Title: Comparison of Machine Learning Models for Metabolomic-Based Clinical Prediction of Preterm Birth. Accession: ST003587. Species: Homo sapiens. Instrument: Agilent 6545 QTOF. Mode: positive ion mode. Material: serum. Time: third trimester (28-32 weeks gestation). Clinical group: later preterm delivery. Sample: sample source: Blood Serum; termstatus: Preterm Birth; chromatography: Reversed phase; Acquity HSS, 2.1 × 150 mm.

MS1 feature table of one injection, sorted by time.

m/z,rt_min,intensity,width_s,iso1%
223.093,6.94,4.8e2,3,-
289.141,6.94,4.7e2,7,-
241.120,6.95,9.8e2,3,-
158.154,6.97,8.6e2,4,-
279.039,6.97,7.2e2,4,-
255.157,6.97,3.5e2,6,-
423.199,6.98,6.7e2,4,-
323.146,6.98,5.2e2,12,-
313.161,6.98,6.1e2,5,-
256.130,6.99,5.6e2,4,-
193.120,6.99,5.4e2,6,-
134.118,6.99,3.4e2,17,-
265.104,7.00,9.8e2,4,-
90.008,7.01,6.9e2,48,-
237.109,7.02,7.2e2,5,-
337.161,7.02,3.9e2,9,-
151.148,7.02,3.8e2,4,-
177.006,7.02,3.6e2,16,-
84.959,7.03,2.1e3,90,-
253.140,7.03,1.1e3,10,-
209.151,7.03,8.9e2,6,-
186.149,7.03,6.3e2,4,-
119.960,7.03,5.9e2,87,-
61.508,7.03,4.4e2,37,-
283.151,7.04,6.8e2,6,-
169.086,7.04,4.3e2,11,-
112.967,7.04,3.7e2,17,-
293.135,7.05,3.4e2,6,-
233.114,7.05,1.3e3,4,-
261.110,7.06,1.8e3,4,-
313.197,7.06,6.5e2,7,-
353.193,7.06,3.6e2,3,-
337.197,7.06,3.4e2,3,-
339.140,7.06,4.1e2,14,-
249.146,7.07,1.3e3,24,-
442.336,7.07,5.4e2,7,-
236.162,7.08,1.4e3,9,-
292.152,7.08,5.8e2,4,-
381.186,7.08,3.9e2,8,-
97.007,7.08,4.3e2,79,-
292.190,7.09,4.4e2,2,-
624.399,7.09,3.5e2,7,-
491.315,7.09,6.4e2,9,-
291.120,7.09,5.4e2,5,-
191.164,7.09,4.0e2,3,-
253.104,7.10,9.9e2,4,-
219.099,7.10,8.6e2,4,-
535.344,7.10,7.6e2,9,-
123.081,7.10,5.1e2,5,-
579.370,7.11,9.7e2,10,-
623.396,7.11,9.5e2,10,-
285.203,7.11,6.0e2,4,-
251.162,7.11,6.3e2,23,-
285.130,7.11,4.8e2,5,-
667.422,7.12,9.1e2,10,36
277.140,7.12,4.1e2,12,-
253.177,7.13,1.7e3,3,-
279.120,7.13,6.1e2,5,-
99.003,7.14,5.1e2,89,-
255.156,7.14,5.1e2,7,-
389.233,7.14,1.0e3,9,-
755.474,7.14,4.4e2,9,-
69.515,7.14,3.6e2,4,-
490.297,7.15,1.5e3,6,-
341.192,7.15,7.4e2,6,-
711.448,7.15,7.0e2,10,-
367.218,7.15,7.6e2,10,-
423.201,7.15,4.4e2,4,-
145.065,7.16,7.9e2,3,-
142.041,7.16,4.9e2,3,-
117.069,7.16,4.8e2,3,-
408.767,7.16,3.6e2,4,-
163.075,7.16,1.9e3,4,-
282.149,7.16,4.3e2,2,-
270.206,7.16,3.9e2,3,-
185.057,7.16,3.5e2,2,-
433.258,7.17,1.1e3,8,-
292.188,7.17,5.4e2,3,-
157.070,7.18,8.5e2,4,-
243.136,7.18,4.9e2,4,-
89.940,7.18,3.6e2,27,-
313.132,7.18,1.3e3,3,-
411.245,7.18,1.2e3,8,48
239.163,7.18,4.9e2,5,-
125.095,7.18,3.7e2,2,-
263.161,7.19,1.9e3,4,-
433.760,7.19,5.5e2,9,-
571.343,7.19,5.3e2,2,-
455.772,7.19,4.4e2,11,-
389.733,7.19,4.3e2,9,-
171.102,7.19,4.1e2,2,-
593.327,7.19,3.9e2,2,-
227.059,7.19,3.7e2,3,-
328.096,7.19,3.6e2,2,-
430.780,7.19,3.5e2,5,-
158.154,7.19,1.0e3,4,-
301.198,7.19,7.6e2,13,-
320.182,7.19,4.2e2,2,-
373.219,7.20,1.9e3,6,-
359.137,7.20,4.7e2,3,-
626.352,7.21,1.4e3,4,36
648.334,7.21,9.8e2,3,34
311.145,7.21,4.4e2,10,-
455.271,7.21,1.2e3,7,-
477.285,7.21,9.7e2,9,48
374.222,7.21,4.4e2,5,-
321.166,7.21,3.5e2,8,-
332.653,7.22,8.1e2,3,39
252.634,7.22,5.8e2,2,-
267.192,7.22,3.4e2,5,-
488.298,7.23,9.4e2,3,-
285.167,7.23,8.4e2,6,-
499.297,7.23,7.0e2,8,-
353.193,7.23,3.5e2,3,-
466.314,7.24,8.0e2,4,-
521.311,7.24,5.7e2,8,-
261.145,7.24,1.6e3,6,-
253.140,7.24,4.2e2,9,-
474.806,7.24,3.4e2,6,-
217.119,7.25,1.0e3,4,-
188.000,7.25,9.2e2,4,-
499.800,7.25,4.0e2,6,-
369.187,7.25,3.9e2,7,-
266.145,7.25,3.7e2,3,-
131.001,7.26,1.8e3,4,-
241.141,7.26,1.8e3,5,14
219.159,7.26,1.4e3,4,-
57.069,7.26,4.8e2,3,-
109.101,7.26,4.3e2,5,-
253.105,7.26,3.5e2,3,-
327.140,7.26,9.8e2,7,-
291.156,7.26,9.7e2,7,-
309.166,7.26,8.8e2,8,-
347.208,7.26,5.0e2,1,-
263.123,7.27,1.1e3,4,-
127.112,7.27,9.6e2,4,-
320.100,7.27,8.3e2,4,-
145.122,7.27,6.2e2,3,-
172.028,7.27,5.9e2,4,-
170.083,7.27,1.1e3,4,-
185.154,7.27,9.3e2,3,-
150.072,7.27,6.6e2,4,-
345.223,7.29,1.6e3,10,17
209.114,7.29,9.2e2,4,-
445.276,7.30,1.6e3,6,21
389.250,7.31,1.7e3,9,-
267.156,7.31,5.0e2,19,-
265.177,7.32,1.8e3,9,-
433.275,7.32,9.6e2,9,-
477.300,7.33,7.1e2,10,-
167.143,7.34,9.9e2,5,-
132.567,7.34,5.6e2,4,-
351.177,7.35,1.8e3,4,16
378.152,7.35,3.4e2,2,-
123.116,7.35,4.1e2,4,-
163.075,7.36,1.4e3,4,-
159.555,7.36,6.4e2,3,-
279.193,7.36,5.2e2,13,-
239.127,7.36,1.2e3,4,-
249.109,7.37,6.4e2,5,-
243.055,7.37,9.8e2,4,-
187.064,7.37,6.3e2,3,-
273.146,7.37,5.2e2,4,-
390.251,7.37,4.3e2,9,-
220.039,7.38,4.3e2,2,-
226.052,7.38,4.3e2,3,-
100.112,7.38,3.4e2,16,-
199.180,7.38,3.8e2,2,-
277.177,7.38,3.7e2,5,-
397.209,7.38,3.5e2,2,-
296.256,7.39,9.7e2,3,-
205.143,7.39,6.1e2,4,-
158.154,7.39,5.6e2,4,-
521.327,7.40,4.9e2,11,-
87.044,7.40,4.4e2,3,-
170.584,7.41,5.2e2,7,-
218.115,7.41,4.8e2,3,-
267.192,7.41,4.3e2,3,-
311.182,7.41,7.2e2,6,-
307.100,7.41,4.7e2,5,-
299.146,7.42,1.0e3,5,-
290.080,7.42,4.4e2,5,-
90.976,7.42,4.2e2,3,-
237.109,7.42,6.1e2,5,-
293.082,7.42,3.8e2,7,-
371.098,7.43,1.7e3,4,-
263.123,7.43,1.3e3,6,-
230.248,7.43,1.2e3,5,-
145.122,7.43,1.1e3,5,-
339.219,7.43,1.1e3,3,51
481.274,7.43,1.0e3,3,-
240.129,7.43,9.9e2,4,-
109.101,7.43,9.1e2,6,-
365.124,7.43,9.0e2,3,-
107.966,7.43,8.7e2,5,-
190.000,7.43,7.6e2,5,-
248.117,7.43,7.5e2,3,-
388.088,7.43,6.6e2,6,-
245.621,7.43,6.5e2,3,-
366.182,7.43,6.2e2,4,-
367.172,7.43,5.3e2,9,-
373.664,7.43,5.1e2,3,-
313.097,7.43,5.0e2,7,-
511.233,7.43,1.7e3,3,21
461.268,7.43,1.4e3,3,-
247.123,7.43,1.3e3,3,-
230.144,7.43,1.2e3,4,-
355.194,7.43,1.1e3,3,37
319.082,7.43,1.1e3,5,-
369.188,7.43,7.0e2,8,-
325.093,7.43,6.8e2,5,-
230.645,7.43,6.5e2,3,-
475.257,7.43,5.7e2,3,-
247.620,7.43,4.5e2,2,-
488.226,7.43,3.7e2,1,-
459.292,7.44,1.6e3,4,23
275.116,7.44,1.4e3,3,-
149.012,7.44,7.6e2,7,-
257.106,7.44,6.4e2,4,-
356.195,7.44,5.1e2,2,-
374.167,7.44,5.1e2,4,-
378.059,7.44,3.9e2,4,-
309.128,7.45,1.8e3,4,-
318.075,7.45,1.2e3,7,-
349.204,7.45,9.3e2,3,-
512.203,7.45,4.7e2,3,-
239.635,7.45,4.3e2,2,-
482.739,7.45,4.1e2,2,-
251.125,7.45,2.0e3,5,-
57.069,7.45,1.0e3,5,-
349.157,7.45,5.6e2,5,-
112.991,7.45,4.6e2,5,-
245.115,7.46,1.3e3,4,-
279.156,7.46,9.5e2,8,-
172.028,7.46,9.0e2,6,-
129.057,7.46,5.7e2,6,-
276.157,7.46,4.5e2,3,-
151.566,7.46,4.2e2,4,-
325.162,7.46,4.1e2,15,-
293.172,7.47,1.4e3,8,-
175.080,7.47,8.1e2,7,-
140.068,7.47,6.6e2,14,-
385.182,7.47,6.6e2,8,-
221.151,7.47,3.4e2,4,-
281.134,7.47,7.7e2,7,-
307.151,7.47,5.0e2,14,-
282.112,7.48,4.3e2,2,-
313.197,7.49,1.9e3,6,18
290.268,7.49,1.5e3,3,-
293.135,7.49,8.6e2,5,-
315.177,7.49,7.1e2,5,-
371.202,7.49,3.6e2,6,-
249.146,7.50,1.4e3,10,-
237.146,7.51,2.2e3,4,-
359.203,7.51,6.9e2,5,-
311.145,7.51,5.9e2,4,-
247.130,7.52,1.5e3,6,-
223.169,7.52,5.7e2,5,-
211.130,7.52,1.2e3,4,-
261.145,7.52,6.3e2,10,-
205.119,7.52,4.9e2,8,-
295.187,7.53,6.4e2,5,-
277.141,7.53,7.4e2,7,-
403.229,7.53,4.7e2,13,-
88.509,7.53,4.3e2,17,-
233.113,7.54,3.5e2,13,-
295.151,7.55,5.2e2,25,-
337.161,7.55,8.1e2,4,-
97.007,7.55,4.9e2,10,-
418.754,7.55,4.7e2,9,-
440.266,7.56,1.1e3,11,-
725.464,7.56,4.3e2,10,-
506.305,7.56,8.9e2,9,47
184.169,7.56,3.9e2,3,-
407.203,7.57,1.8e3,4,21
484.292,7.57,1.1e3,9,45
462.279,7.57,1.0e3,10,-
440.767,7.57,6.3e2,7,-
528.820,7.57,3.7e2,9,-
119.960,7.58,6.0e2,134,-
272.258,7.58,5.5e2,3,-
374.227,7.58,5.1e2,12,-
396.240,7.58,9.7e2,10,40
259.093,7.58,7.2e2,3,-
681.438,7.58,5.5e2,9,-
158.154,7.59,1.6e3,3,-
418.253,7.59,1.0e3,11,-
219.135,7.59,8.2e2,15,-
462.781,7.59,6.3e2,10,-
550.331,7.59,5.5e2,9,68
437.788,7.59,3.7e2,8,-
221.151,7.59,4.5e2,7,-
481.814,7.59,3.7e2,5,-
80.993,7.59,3.4e2,3,-
572.344,7.60,4.2e2,8,-
239.125,7.61,7.5e2,4,-
528.318,7.61,6.8e2,11,-
309.144,7.61,3.7e2,4,-
239.162,7.61,5.7e2,3,-
637.412,7.61,4.8e2,11,-
329.156,7.61,4.1e2,4,-
84.959,7.62,2.0e3,134,-
302.214,7.62,7.9e2,3,-
99.003,7.62,4.4e2,62,-
86.517,7.63,5.4e2,51,-
122.096,7.65,4.0e2,17,-
297.167,7.65,3.9e2,13,-
593.385,7.66,3.8e2,12,-
286.143,7.66,1.0e3,4,-
225.128,7.66,8.7e2,6,-
500.378,7.66,5.2e2,7,-
238.141,7.66,4.0e2,8,-
203.146,7.67,4.7e2,6,-
221.114,7.67,1.1e3,3,-
549.355,7.67,5.4e2,7,-
142.976,7.67,3.5e2,10,-
277.141,7.68,1.4e3,4,-
78.997,7.68,7.5e2,100,-
267.156,7.68,4.6e2,10,-
385.182,7.68,3.8e2,4,-
315.214,7.68,6.4e2,8,-
72.937,7.68,4.6e2,47,-
295.188,7.69,4.0e2,7,-
268.188,7.70,2.1e3,8,15
206.117,7.70,5.7e2,4,-
548.339,7.71,1.2e3,6,-
203.104,7.71,1.0e3,3,-
181.122,7.71,7.4e2,4,-
519.294,7.71,4.9e2,3,-
285.257,7.72,1.6e3,3,-
253.140,7.72,1.1e3,5,-
154.088,7.72,3.7e2,5,-
541.273,7.72,3.7e2,2,-
343.296,7.72,3.5e2,2,-
279.156,7.72,1.5e3,6,-
237.146,7.73,9.4e2,5,-
133.575,7.73,3.6e2,3,-
231.062,7.73,6.9e2,3,-
297.130,7.73,4.2e2,3,-
163.039,7.73,3.4e2,2,-
259.093,7.74,1.7e3,3,-
271.189,7.74,4.7e2,3,-
208.133,7.75,1.4e3,4,-
213.128,7.75,7.7e2,4,-
61.508,7.75,4.9e2,90,-
289.201,7.75,3.5e2,3,-
261.145,7.75,5.2e2,10,-
191.146,7.75,3.5e2,3,-
180.101,7.77,5.7e2,4,-
329.194,7.77,5.6e2,5,-
223.167,7.77,4.1e2,5,-
255.167,7.79,1.1e3,4,-
448.303,7.79,4.7e2,5,-
333.166,7.79,3.4e2,5,-
82.021,7.80,3.7e2,6,-
407.202,7.80,3.4e2,5,-
86.517,7.81,3.7e2,11,-
172.169,7.82,8.2e2,4,-
281.172,7.82,5.7e2,14,-
307.150,7.82,3.9e2,7,-
405.187,7.83,4.9e2,4,-
242.284,7.84,8.8e2,3,-
208.065,7.84,5.3e2,3,-
88.509,7.84,4.5e2,3,-
255.192,7.84,4.1e2,4,-
180.136,7.84,1.3e3,4,-
351.215,7.84,7.8e2,5,-
139.581,7.84,4.4e2,4,-
224.603,7.85,3.5e2,2,-
253.177,7.85,2.1e3,4,-
391.208,7.86,1.3e3,4,-
214.253,7.86,7.8e2,8,-
251.125,7.86,7.5e2,6,-
448.295,7.86,3.8e2,8,-
413.136,7.87,5.2e2,11,-
247.167,7.87,4.8e2,6,-
209.114,7.87,4.3e2,7,-
109.101,7.87,3.6e2,5,-
293.135,7.87,3.5e2,7,-
535.337,7.88,9.2e2,12,-
101.949,7.88,5.3e2,81,-
623.390,7.88,4.9e2,12,-
447.290,7.89,1.7e3,10,-
431.260,7.89,1.2e3,6,-
337.161,7.89,5.2e2,4,-
340.284,7.89,4.5e2,4,-
579.363,7.90,6.7e2,11,-
90.976,7.90,3.6e2,7,-
601.365,7.90,4.3e2,8,66
403.265,7.91,1.9e3,10,-
207.135,7.91,5.1e2,4,-
535.827,7.91,4.2e2,10,-
503.318,7.92,1.3e3,7,-
557.339,7.92,6.4e2,10,48
359.239,7.93,1.3e3,9,-
295.151,7.93,6.3e2,5,-
579.853,7.93,4.2e2,7,-
491.313,7.94,1.3e3,10,24
315.213,7.94,9.6e2,5,-
443.231,7.94,6.5e2,4,-
